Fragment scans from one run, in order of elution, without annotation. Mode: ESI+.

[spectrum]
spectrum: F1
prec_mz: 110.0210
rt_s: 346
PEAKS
86.0069;45.2
87.0044;100.0
90.0063;18.5
96.0097;21.7
97.0033;19.8
98.0058;15.9
99.0143;59.2

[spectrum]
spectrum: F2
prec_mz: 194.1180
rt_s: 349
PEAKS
83.0266;5.4
109.1049;7.4
133.0668;7.8
135.0432;14.3
141.9799;9.4
163.0819;5.4
169.0251;6.2
173.0568;5.2
184.9894;5.2
194.1198;100.0

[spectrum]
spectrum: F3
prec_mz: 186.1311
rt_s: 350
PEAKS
103.0227;21.0
128.9846;18.7
140.0013;19.8
144.0043;16.7
145.1055;51.8
146.0197;43.6
163.0932;37.4
163.1174;100.0
164.1161;28.4
186.1318;84.4

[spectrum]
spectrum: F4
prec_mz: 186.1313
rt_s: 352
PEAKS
75.0256;20.0
127.0931;19.0
145.1050;59.4
146.0241;40.3
163.0070;23.5
163.1152;100.0
164.0326;14.6
167.1401;13.6
181.1251;39.0
186.1302;53.3

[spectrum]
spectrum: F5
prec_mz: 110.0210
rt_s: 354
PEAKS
78.0065;32.3
87.0047;100.0
91.0097;26.9
96.0093;70.0
98.0142;21.5
99.9923;19.2

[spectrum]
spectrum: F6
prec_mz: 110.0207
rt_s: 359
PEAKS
87.0042;100.0
99.0129;47.7
99.9520;15.4
108.0190;26.9

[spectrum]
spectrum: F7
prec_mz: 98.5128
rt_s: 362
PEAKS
77.9989;33.3
87.0044;100.0

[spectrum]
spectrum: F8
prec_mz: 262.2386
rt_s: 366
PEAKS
80.9501;28.5
88.0745;26.0
170.1046;26.0
180.9760;21.9
197.0141;20.3
205.0805;27.6
220.9533;21.1
237.9765;22.8
243.9761;21.9
262.2390;100.0

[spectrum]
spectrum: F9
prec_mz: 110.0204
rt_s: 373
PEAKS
77.9966;29.7
78.9994;51.6
87.0047;100.0
90.9090;23.4
95.0112;57.8
96.0084;31.2
99.0150;53.1
110.0207;37.5

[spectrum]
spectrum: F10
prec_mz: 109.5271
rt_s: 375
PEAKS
77.9993;38.9
87.0041;100.0
87.9705;7.8
95.0318;18.0
96.0089;25.1
96.9988;13.2
98.8537;9.6
107.0291;13.8

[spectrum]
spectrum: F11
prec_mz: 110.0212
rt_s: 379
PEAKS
77.0211;40.2
78.0006;100.0
87.0035;82.9
96.0105;46.3
97.0281;37.8
98.0128;14.6
99.0096;54.9
108.0205;37.8

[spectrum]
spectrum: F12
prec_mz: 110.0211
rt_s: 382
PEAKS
86.0075;20.1
87.0058;100.0
89.9997;15.8
96.0120;23.4
98.0228;29.3
99.0136;35.9

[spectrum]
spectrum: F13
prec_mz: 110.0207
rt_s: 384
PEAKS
78.9927;39.1
86.0062;67.8
87.0076;71.2
88.0245;52.9
96.0081;94.2
97.0100;41.4
98.0145;70.1
99.0149;100.0
107.0184;29.9

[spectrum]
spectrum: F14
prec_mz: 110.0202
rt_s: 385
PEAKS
77.0000;20.4
78.0000;29.9
82.9956;28.4
87.0037;100.0
88.0076;36.3
96.0102;27.4
99.0174;42.3
110.0196;15.9

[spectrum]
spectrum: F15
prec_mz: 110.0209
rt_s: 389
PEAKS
77.9863;19.2
78.0001;23.3
81.9991;16.4
87.0056;53.4
92.0205;16.4
96.0078;81.5
96.9994;19.2
97.0305;24.0
98.0144;23.3
99.0136;100.0

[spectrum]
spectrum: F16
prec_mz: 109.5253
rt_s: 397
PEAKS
87.0037;100.0
88.0011;19.0
89.0089;19.0
96.0127;23.8
98.0172;16.3
99.9513;17.0

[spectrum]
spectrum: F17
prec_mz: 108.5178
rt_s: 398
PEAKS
77.9988;25.8
87.0045;100.0
96.0096;28.1
97.0005;7.4
98.0129;7.9
99.9498;13.3
100.9552;5.9

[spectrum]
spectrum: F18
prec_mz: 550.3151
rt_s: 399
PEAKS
104.1081;13.4
124.9976;9.0
184.0732;81.3
258.1135;10.6
395.4731;8.9
454.7456;7.4
526.5114;9.2
526.9996;25.6
532.2975;8.5
550.3168;100.0

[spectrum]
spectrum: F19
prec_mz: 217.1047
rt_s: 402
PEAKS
80.9463;8.1
100.9898;11.7
133.9600;8.4
140.0020;9.3
165.0169;8.7
177.0279;12.9
200.1067;9.0
206.1004;7.8
213.0678;9.9
217.1040;100.0

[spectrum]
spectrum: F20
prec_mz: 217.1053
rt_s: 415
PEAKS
91.0563;9.8
115.9590;8.5
116.0628;9.8
149.0061;9.4
174.9553;13.0
176.0609;10.7
176.9841;11.6
177.0202;9.8
190.0208;9.8
217.1024;100.0

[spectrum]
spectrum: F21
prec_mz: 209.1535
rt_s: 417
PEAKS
84.9591;13.2
125.9851;29.2
131.0438;15.6
143.0130;16.8
150.0644;19.6
165.1270;9.2
191.0871;8.8
193.1183;11.2
195.1373;9.6
209.1528;100.0

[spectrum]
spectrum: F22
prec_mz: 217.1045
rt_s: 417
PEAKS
97.0665;9.8
116.9893;12.4
133.9297;17.8
134.9550;11.6
146.9905;10.5
147.0812;10.2
174.9832;16.7
182.0503;14.2
194.9989;11.6
217.1051;100.0

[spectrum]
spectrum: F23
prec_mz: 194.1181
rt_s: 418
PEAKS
135.0065;9.2
135.0455;34.8
150.0629;6.9
153.9507;8.2
165.0072;9.8
172.9592;6.9
176.0697;9.2
184.8428;7.1
189.0439;11.4
194.1194;100.0

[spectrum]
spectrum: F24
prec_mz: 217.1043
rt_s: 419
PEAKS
152.9755;12.0
156.9786;10.0
158.0087;19.1
161.0072;11.6
161.0265;10.8
177.9809;14.5
194.0386;10.4
201.1170;12.5
206.0759;12.0
217.1042;100.0

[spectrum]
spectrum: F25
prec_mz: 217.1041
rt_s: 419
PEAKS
132.9539;6.1
133.9227;5.4
165.0052;5.8
174.9908;4.5
176.9781;7.1
185.0163;6.9
193.9657;5.9
197.9119;4.6
208.0970;5.8
217.1045;100.0

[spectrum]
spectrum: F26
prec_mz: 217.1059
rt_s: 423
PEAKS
133.9287;16.3
135.9264;6.6
148.1277;8.3
155.9762;6.4
175.0284;8.0
176.9454;6.6
193.0071;8.0
199.1577;10.8
212.0104;7.7
217.1057;100.0

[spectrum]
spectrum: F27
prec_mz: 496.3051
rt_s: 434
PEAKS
262.2105;5.6
337.2802;33.3
353.2561;5.6
354.2759;7.7
442.5274;6.1
460.2796;15.9
478.2937;100.0
479.3012;5.7
480.3032;6.4
494.2904;6.4

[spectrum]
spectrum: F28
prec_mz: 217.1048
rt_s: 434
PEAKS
128.9848;9.4
132.9620;8.0
142.9534;5.8
158.0127;9.4
171.1170;8.7
192.9836;8.7
194.9873;13.4
195.0107;10.9
212.9932;9.1
217.1043;100.0

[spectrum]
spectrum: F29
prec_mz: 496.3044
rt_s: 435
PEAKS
195.1468;11.1
217.9715;7.3
327.1311;8.3
335.1349;7.5
337.2824;9.8
388.0928;9.8
405.9814;10.2
444.8636;7.0
478.2907;100.0
479.2973;26.9

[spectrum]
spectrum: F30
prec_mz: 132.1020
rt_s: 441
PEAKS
86.0622;6.9
86.0971;66.7
87.1012;7.7
113.9667;5.6
132.1031;100.0

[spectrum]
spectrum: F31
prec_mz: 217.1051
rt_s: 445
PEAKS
129.1037;9.5
142.1838;9.1
156.9974;8.8
174.0949;11.4
174.9600;11.7
175.0080;8.2
177.0111;7.9
195.0025;8.5
204.0927;10.1
217.1060;100.0

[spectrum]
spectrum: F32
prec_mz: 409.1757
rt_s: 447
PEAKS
124.9973;13.4
295.1978;19.1
313.2068;52.2
331.2148;69.0
332.2135;17.1
386.7625;37.5
395.7692;19.1
396.2705;24.3
407.2389;18.6
409.1782;100.0

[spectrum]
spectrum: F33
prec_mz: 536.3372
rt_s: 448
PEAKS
104.1100;19.1
168.0683;13.5
173.0212;12.2
184.0740;59.5
264.2669;16.4
305.9091;12.8
367.0145;12.5
439.2740;14.1
520.5131;14.5
536.3406;100.0

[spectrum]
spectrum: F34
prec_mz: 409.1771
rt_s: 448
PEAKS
125.0017;14.1
295.1951;26.4
296.2012;20.4
313.2062;93.3
331.2176;100.0
332.2193;23.1
386.7549;15.7
395.7671;42.8
396.2706;19.4
401.2263;11.7

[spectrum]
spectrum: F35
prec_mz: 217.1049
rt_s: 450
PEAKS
80.9488;12.3
98.9790;8.8
123.0002;10.7
123.0841;16.1
137.9929;11.9
176.9523;12.3
195.0094;14.2
200.0723;8.8
207.0713;21.1
217.1032;100.0

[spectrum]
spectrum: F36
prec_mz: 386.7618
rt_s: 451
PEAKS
247.2077;22.6
295.1939;41.8
312.9544;21.9
313.2028;100.0
316.1957;21.9
331.2102;21.9
331.2287;22.6
344.0617;26.0
366.2106;22.6
386.7580;41.1

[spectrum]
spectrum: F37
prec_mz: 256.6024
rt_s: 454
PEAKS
133.0676;15.5
135.0806;100.0
136.0865;24.0
156.0447;24.0
177.0562;15.9
178.0555;14.0
186.0448;13.6
195.2404;13.6
199.0665;19.2
236.0938;41.3

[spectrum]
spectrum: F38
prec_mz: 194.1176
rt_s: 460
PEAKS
130.9642;8.7
135.0443;20.9
152.9398;5.8
153.0264;7.8
169.9394;6.1
170.0207;8.0
178.0806;7.5
180.8968;9.9
183.0187;9.5
194.1187;100.0

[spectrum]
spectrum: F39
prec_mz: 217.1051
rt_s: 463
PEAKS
83.0855;10.8
107.0497;9.2
151.9492;13.2
159.0091;10.2
159.0581;11.2
163.9357;9.8
168.0127;9.2
172.9978;10.2
179.0722;8.8
217.1057;100.0

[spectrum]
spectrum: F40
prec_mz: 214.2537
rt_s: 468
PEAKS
85.1011;11.7
128.0701;9.7
132.9537;15.2
133.9306;13.1
141.9731;11.4
163.0722;11.4
169.0394;11.7
191.9748;18.6
202.0923;12.4
214.2550;100.0

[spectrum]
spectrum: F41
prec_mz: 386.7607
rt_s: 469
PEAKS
125.0012;21.2
275.2057;17.6
295.1907;38.1
296.1969;19.1
313.2065;100.0
331.2167;62.6
332.2195;14.4
352.0628;12.6
385.2180;16.9
386.7571;13.0

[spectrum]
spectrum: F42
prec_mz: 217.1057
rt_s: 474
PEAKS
117.0673;8.5
121.9062;10.2
132.9508;9.4
133.9274;11.7
151.9443;11.4
151.9957;9.4
159.9715;7.6
174.9578;7.6
182.9086;7.6
217.1044;100.0

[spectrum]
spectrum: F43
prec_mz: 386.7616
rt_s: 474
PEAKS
163.0178;41.4
177.0345;25.7
184.0735;47.9
187.9828;30.0
295.1985;100.0
313.2217;58.6
314.1588;35.0
331.2121;80.7
382.0726;26.4
386.7587;81.4

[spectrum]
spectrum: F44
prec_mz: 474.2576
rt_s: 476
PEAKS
119.0866;23.6
124.0164;19.5
142.0258;33.8
184.0762;70.7
394.2225;21.0
401.7321;21.5
431.1755;19.5
431.2172;100.0
462.6679;20.0
464.2615;20.0

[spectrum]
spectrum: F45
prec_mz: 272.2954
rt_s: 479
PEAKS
85.0997;9.4
98.9895;7.0
136.9319;7.8
139.0331;7.3
139.0737;7.5
186.1252;8.6
206.0685;11.8
243.1844;8.9
261.1664;8.3
272.2942;100.0

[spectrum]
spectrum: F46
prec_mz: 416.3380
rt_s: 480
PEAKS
85.0300;16.9
119.0851;22.2
133.0650;11.1
135.0796;7.1
145.0509;7.5
184.0738;8.1
313.2129;13.6
377.1690;7.4
386.7709;12.7
416.3383;100.0

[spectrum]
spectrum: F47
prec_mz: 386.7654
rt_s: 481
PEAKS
83.0886;39.9
184.0731;39.9
216.1016;33.8
263.1719;29.1
295.1945;99.3
313.2056;100.0
314.2080;29.1
331.2197;97.9
354.1926;30.4
384.3106;27.7

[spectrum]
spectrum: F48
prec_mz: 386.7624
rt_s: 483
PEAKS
86.1017;12.6
184.0728;42.8
295.1626;16.3
295.1964;53.5
313.2049;100.0
314.2083;26.9
322.2745;22.3
331.2190;77.7
332.2174;14.0
345.1594;17.3

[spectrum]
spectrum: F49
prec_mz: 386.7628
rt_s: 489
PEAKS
86.0959;11.4
162.9438;10.8
163.0165;13.3
184.0752;18.4
295.1978;19.2
313.2062;100.0
314.2094;31.4
331.2174;81.0
332.2193;21.1
385.2304;12.2

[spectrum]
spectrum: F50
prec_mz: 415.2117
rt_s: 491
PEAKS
118.9207;11.0
119.0854;100.0
125.0046;12.6
135.0790;22.1
184.0742;32.2
347.1886;13.1
386.7623;21.4
388.7567;9.9
396.7776;10.4
415.2131;11.0

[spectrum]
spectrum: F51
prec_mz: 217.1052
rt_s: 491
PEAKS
133.9036;7.2
135.9296;8.6
151.9402;7.9
166.0800;10.5
174.9565;25.7
195.0013;6.9
199.1077;5.3
217.1059;100.0

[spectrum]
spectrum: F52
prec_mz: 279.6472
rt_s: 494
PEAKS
104.1027;53.7
119.0886;46.3
150.1345;47.8
172.9525;49.2
184.0753;100.0
192.9118;47.8
215.9344;68.7
221.1502;50.7
244.0269;68.7
250.1062;49.2

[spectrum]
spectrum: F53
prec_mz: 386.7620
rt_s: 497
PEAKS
84.0848;16.7
86.0949;14.9
184.0697;18.8
252.9459;13.4
295.1947;52.7
313.2073;100.0
314.2140;23.8
331.1067;13.7
331.2167;95.2
386.7621;31.5

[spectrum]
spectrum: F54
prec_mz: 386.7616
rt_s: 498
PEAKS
124.9993;17.7
162.9454;18.1
163.0141;55.6
295.1927;58.0
313.2039;100.0
314.2125;30.0
331.2180;44.0
332.2172;14.7
333.2294;18.8
349.2242;14.7

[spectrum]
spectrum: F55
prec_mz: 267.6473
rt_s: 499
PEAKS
75.0275;20.0
118.9216;41.2
151.0761;17.6
154.9322;19.4
181.0263;49.1
184.0722;100.0
238.9125;17.6
240.0985;90.3
240.9533;19.4
241.1034;31.5

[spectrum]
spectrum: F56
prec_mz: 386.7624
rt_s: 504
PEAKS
124.9937;12.1
163.0140;16.9
166.0632;11.7
295.1942;49.3
296.2040;11.5
313.2050;100.0
314.2113;13.9
331.2143;55.6
332.2198;11.3
386.7659;13.9

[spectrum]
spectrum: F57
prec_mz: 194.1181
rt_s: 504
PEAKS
89.0595;14.4
110.9845;10.7
135.0488;19.1
136.0484;19.1
150.0509;7.4
152.9444;13.1
170.9388;13.4
172.0953;11.4
178.9656;12.1
194.1198;100.0

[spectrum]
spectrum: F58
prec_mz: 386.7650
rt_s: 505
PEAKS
209.0588;18.3
210.0841;17.5
231.0887;17.1
295.1996;44.7
313.2059;100.0
314.2081;26.8
327.1597;15.0
331.2185;88.6
332.2214;23.2
386.7654;22.8

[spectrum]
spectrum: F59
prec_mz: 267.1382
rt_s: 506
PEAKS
88.0411;19.9
118.9211;75.4
136.9312;100.0
154.9413;50.9
174.9523;27.8
192.9609;55.1
210.9662;37.5
228.9843;30.6
246.9864;15.7
256.1300;62.1

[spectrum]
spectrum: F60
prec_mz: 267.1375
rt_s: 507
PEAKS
95.0849;29.8
112.9896;59.7
118.9224;37.7
136.9333;57.0
184.0733;64.0
210.9315;35.1
210.9678;100.0
240.0993;37.7
261.9415;33.3
265.1416;30.7

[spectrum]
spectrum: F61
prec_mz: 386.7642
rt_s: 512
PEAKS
124.0726;7.8
133.0643;13.3
163.0162;11.6
184.0732;7.8
295.1947;43.9
313.2060;100.0
314.2115;12.7
331.2171;54.4
332.2196;15.9
386.7660;8.4

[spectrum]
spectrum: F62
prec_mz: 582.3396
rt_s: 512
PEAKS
172.0980;84.1
173.1018;22.4
184.0729;41.4
190.1119;15.9
313.2778;86.6
314.2781;16.2
342.8525;16.5
439.3064;14.6
448.2905;20.6
582.3431;100.0

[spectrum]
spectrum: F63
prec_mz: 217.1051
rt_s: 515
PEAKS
115.9658;4.6
144.1029;6.2
144.9635;4.8
153.9822;7.0
164.0942;11.8
165.0007;4.8
167.0719;8.6
169.9505;5.6
196.7733;13.4
217.1047;100.0

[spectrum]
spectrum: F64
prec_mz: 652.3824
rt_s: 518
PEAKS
137.0611;15.2
184.0740;100.0
185.0752;14.1
339.2915;14.1
386.7880;13.2
475.3427;89.6
476.3441;19.2
616.3643;66.5
650.3672;33.3
652.3844;42.3

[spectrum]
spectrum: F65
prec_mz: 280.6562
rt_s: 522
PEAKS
112.9924;88.9
118.9182;68.3
130.0206;66.7
136.9324;100.0
150.9769;52.4
184.0750;76.2
185.0563;76.2
193.1670;50.8
236.9881;61.9
240.0971;63.5

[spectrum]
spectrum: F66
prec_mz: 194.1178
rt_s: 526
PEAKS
82.0698;8.9
133.0660;8.5
135.0422;16.7
145.0863;5.6
166.1202;8.9
177.1641;6.3
178.9799;7.4
194.1191;100.0

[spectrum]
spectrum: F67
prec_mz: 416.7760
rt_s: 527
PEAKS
184.0722;71.3
313.2078;54.2
329.1756;64.6
331.2153;75.6
347.1902;56.1
349.1911;54.2
386.7667;100.0
394.7498;70.8
395.2524;79.2
414.2726;76.2

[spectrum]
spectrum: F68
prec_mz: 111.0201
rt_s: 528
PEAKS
78.9980;18.4
87.0038;100.0
88.0036;83.4
96.0105;41.0
97.0099;75.1
98.0008;5.5
100.0136;12.4
101.0058;11.5
105.0134;11.5
109.0933;8.8

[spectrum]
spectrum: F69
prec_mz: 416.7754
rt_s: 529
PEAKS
124.9993;35.6
163.0153;33.2
184.0709;62.7
240.0983;28.4
295.1909;28.1
313.2026;56.8
329.1742;39.4
331.2187;100.0
386.7599;44.5
394.7574;35.3

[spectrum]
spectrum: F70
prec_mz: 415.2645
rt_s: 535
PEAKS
163.0161;28.1
184.0743;32.6
189.0062;26.8
295.1940;63.4
313.2050;100.0
323.3102;29.9
329.1758;52.7
331.1757;35.7
331.2150;72.8
394.7536;37.1

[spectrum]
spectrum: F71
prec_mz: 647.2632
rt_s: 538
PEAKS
184.0723;71.1
335.1261;100.0
336.1247;19.7
478.3394;5.3
509.3407;9.3

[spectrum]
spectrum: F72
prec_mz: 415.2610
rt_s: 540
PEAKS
163.0144;50.4
196.9274;45.9
240.0988;64.5
313.2050;65.2
329.1769;88.2
331.1778;43.7
331.2173;100.0
386.7670;58.5
395.7613;70.4
413.3047;46.7

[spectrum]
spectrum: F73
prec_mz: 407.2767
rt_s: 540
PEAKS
86.0975;15.1
184.0751;11.1
295.1950;85.0
313.2046;100.0
314.2078;24.6
331.2159;83.6
332.2219;19.2
386.7590;42.8
395.7668;69.1
396.2695;20.5

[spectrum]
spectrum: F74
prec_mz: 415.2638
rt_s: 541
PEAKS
163.0177;38.0
184.0719;65.3
311.1636;41.3
313.1689;61.3
313.2083;46.0
328.1783;52.7
331.1817;46.7
331.2139;76.7
386.7623;100.0
394.7481;42.7

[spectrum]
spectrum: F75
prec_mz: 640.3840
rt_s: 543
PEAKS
166.0871;7.2
184.0744;28.1
435.3136;100.0
436.3099;39.4
540.2339;5.7
576.3289;59.9
577.3328;17.4
637.3989;9.9
638.3868;9.1
638.4413;16.1

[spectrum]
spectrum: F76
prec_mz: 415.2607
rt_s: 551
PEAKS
86.0977;59.4
311.1666;40.0
313.1683;41.3
313.2049;100.0
327.1616;43.9
329.1748;61.9
331.1710;56.8
331.2136;76.8
347.1896;87.7
394.7525;80.7

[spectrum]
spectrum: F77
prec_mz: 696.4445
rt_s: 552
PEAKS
125.0006;7.3
184.0734;100.0
185.0779;7.2
341.3068;7.8
477.3523;7.6
660.4170;20.2
661.4357;7.9
662.3647;5.2
694.4218;17.9
696.4427;28.2

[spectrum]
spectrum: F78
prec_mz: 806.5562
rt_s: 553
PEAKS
184.0740;100.0
185.0759;4.6
806.5522;13.2

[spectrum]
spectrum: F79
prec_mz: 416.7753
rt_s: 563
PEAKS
184.0722;56.9
239.2379;42.0
313.2070;100.0
329.1788;59.1
331.2128;32.8
346.1926;31.0
347.1937;49.6
349.1910;29.2
396.2618;28.8
414.2685;38.7

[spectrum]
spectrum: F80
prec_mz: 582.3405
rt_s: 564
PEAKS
142.0268;37.5
175.0596;10.7
184.0734;9.6
316.0801;6.8
341.2750;6.8
341.3068;7.8
421.2777;7.3
441.3238;100.0
442.3239;17.3
582.3381;78.6

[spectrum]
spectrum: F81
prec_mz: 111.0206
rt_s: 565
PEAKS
78.9997;28.1
87.0050;100.0
88.0048;75.3
89.0069;12.2
96.0085;27.8
97.0105;51.8
98.0056;25.3
99.0119;17.0
100.0136;33.3
107.0095;13.2

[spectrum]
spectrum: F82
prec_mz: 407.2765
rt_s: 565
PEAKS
163.0175;11.0
295.1949;57.9
313.2036;90.3
314.2083;13.0
331.2166;100.0
332.2222;14.6
386.7650;56.1
387.2675;26.5
395.7684;30.0
396.2717;15.1

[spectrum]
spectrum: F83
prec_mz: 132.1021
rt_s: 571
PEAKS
84.9452;6.5
86.0963;100.0
87.0972;8.8
112.0183;9.7
132.1038;78.9

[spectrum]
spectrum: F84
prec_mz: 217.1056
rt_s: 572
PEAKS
115.9629;10.7
132.9663;11.0
133.9302;6.7
174.8994;7.3
194.9857;8.5
197.9356;7.6
217.1083;100.0

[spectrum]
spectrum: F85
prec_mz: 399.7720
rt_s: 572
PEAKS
124.9963;17.2
163.0180;16.1
313.2044;27.8
321.2138;29.6
331.2126;17.5
338.2098;15.6
339.2232;100.0
357.2303;15.1
367.1985;14.3
399.7679;20.6

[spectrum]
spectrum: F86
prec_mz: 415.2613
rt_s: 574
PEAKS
86.0980;45.7
125.0026;52.1
163.0168;47.9
251.9712;36.4
295.1865;44.3
313.2048;66.4
329.1801;67.1
331.2174;77.1
394.7489;100.0
395.7711;54.3

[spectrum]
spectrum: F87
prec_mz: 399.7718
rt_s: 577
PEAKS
86.0966;24.7
125.0020;33.1
184.0762;28.6
313.2036;62.7
321.2139;74.2
331.2178;42.2
339.2211;100.0
340.2190;40.8
357.2343;35.9
399.7699;43.9

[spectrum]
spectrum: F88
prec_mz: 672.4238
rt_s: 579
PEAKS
96.0415;4.9
184.0736;100.0
489.3520;17.0
490.3731;7.1
613.3499;8.9
656.4016;5.2
669.3595;8.2
669.4103;5.5
670.3711;6.1
672.4284;82.6

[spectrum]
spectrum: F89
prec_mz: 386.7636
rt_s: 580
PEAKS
86.0960;12.1
125.0018;24.9
163.0156;24.9
295.1888;43.3
313.2044;100.0
331.2191;78.6
332.2207;15.6
333.2265;12.1
335.2079;17.4
384.2805;15.9

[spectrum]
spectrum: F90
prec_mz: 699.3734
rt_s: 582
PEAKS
99.0419;5.7
125.0033;4.3
184.0747;88.1
267.2643;5.7
395.3138;4.3
439.3428;100.0
440.3480;32.2
557.3774;4.5
696.4188;8.4

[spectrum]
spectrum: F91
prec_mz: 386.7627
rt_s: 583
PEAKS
163.0157;11.1
181.0245;11.9
184.0737;12.1
273.9833;9.9
295.1943;50.2
313.2045;100.0
315.2143;19.6
331.2161;29.7
332.2117;15.3
386.7674;14.6

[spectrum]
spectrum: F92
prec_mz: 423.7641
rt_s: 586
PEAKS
86.0946;18.0
125.0051;18.4
181.0287;17.7
269.1070;13.8
331.2141;14.1
339.2234;22.6
343.1957;14.6
369.1913;32.3
388.2185;13.4
423.7637;100.0

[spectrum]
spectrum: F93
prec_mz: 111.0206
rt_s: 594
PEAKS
78.0014;28.0
86.9902;28.0
87.0048;53.8
88.0043;100.0
88.0237;27.3
97.0137;70.5
99.0122;50.0
100.0130;78.0
106.0162;81.8
109.0193;43.2

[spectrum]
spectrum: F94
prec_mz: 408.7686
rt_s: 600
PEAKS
86.0969;25.7
163.0146;16.2
295.1891;27.2
313.2052;100.0
331.2162;99.1
332.2209;18.9
341.1868;17.1
386.7632;56.7
387.2637;18.7
395.7666;47.8

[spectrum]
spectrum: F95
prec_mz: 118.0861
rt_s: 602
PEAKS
116.9575;7.1
117.0843;8.6
117.9569;30.1
118.0851;100.0

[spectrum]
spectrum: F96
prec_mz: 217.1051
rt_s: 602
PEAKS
135.9263;3.0
151.9386;10.4
181.1220;4.1
198.9817;4.3
217.1051;100.0

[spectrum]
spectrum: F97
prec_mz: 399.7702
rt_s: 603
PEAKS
125.0009;13.7
295.1924;34.6
313.2039;58.9
321.2093;38.3
331.2147;17.1
339.2195;100.0
340.2197;16.2
357.2283;14.4
387.7844;19.3
399.7683;54.0

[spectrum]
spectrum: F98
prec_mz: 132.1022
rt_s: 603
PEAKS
86.0966;100.0
112.0190;7.3
121.9666;5.4
132.1042;71.3

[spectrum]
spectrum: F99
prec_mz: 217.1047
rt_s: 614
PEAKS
133.9363;12.6
133.9728;5.9
159.0784;4.0
212.8619;7.1
217.1061;100.0

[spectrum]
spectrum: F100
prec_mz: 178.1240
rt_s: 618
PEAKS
116.9710;6.2
119.0459;7.6
160.0803;5.9
160.8747;5.9
178.1248;100.0

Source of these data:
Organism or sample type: Mus musculus
Instrument: maXis
Run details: health: autism spectrum disorder model
Dataset: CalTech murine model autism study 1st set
